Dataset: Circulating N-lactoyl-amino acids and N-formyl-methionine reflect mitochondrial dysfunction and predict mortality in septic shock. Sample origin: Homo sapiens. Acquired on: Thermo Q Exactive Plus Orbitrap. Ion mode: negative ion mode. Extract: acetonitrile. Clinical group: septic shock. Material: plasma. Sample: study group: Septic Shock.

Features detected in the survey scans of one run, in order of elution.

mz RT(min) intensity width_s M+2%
558.198 2.87 1.2e6 14 6
129.019 2.87 9.8e5 6 -
87.012 2.87 3.1e5 19 -
290.071 2.87 2.4e5 14 -
300.040 2.87 1.9e5 32 -
163.061 2.87 8.1e4 11 -
428.146 2.87 7.7e4 9 -
377.078 2.87 6.9e4 5 -
199.088 2.87 6.5e4 20 -
87.000 2.87 6.3e4 9 -
190.039 2.87 5.7e4 6 -
83.025 2.89 9.9e5 7 -
434.136 2.89 3.5e5 11 -
117.051 2.89 3.0e5 19 -
288.049 2.89 1.3e5 14 -
554.089 2.89 5.8e4 6 -
190.042 2.89 5.5e4 7 -
424.152 2.91 9.5e5 12 -
514.127 2.91 2.6e5 11 -
100.012 2.91 1.7e5 21 -
357.109 2.91 1.4e5 17 -
446.134 2.91 1.2e5 12 -
217.089 2.91 1.0e5 8 -
287.961 2.91 8.6e4 13 -
373.104 2.91 6.8e4 14 -
245.118 2.91 5.9e4 6 -
132.075 2.93 4.2e5 22 -
99.045 2.93 2.2e5 27 -
457.069 2.93 1.1e5 13 -
140.035 2.93 8.3e4 8 -
199.170 2.93 8.3e4 33 -
81.035 2.93 7.4e4 16 -
79.957 2.93 6.3e4 15 -
189.032 2.93 5.7e4 8 -
247.082 2.93 5.6e4 20 -
698.178 2.93 5.5e4 9 -
85.005 2.95 1.0e6 9 -
84.009 2.95 2.2e5 53 -
493.096 2.95 1.4e5 8 -
135.065 2.95 1.1e5 14 -
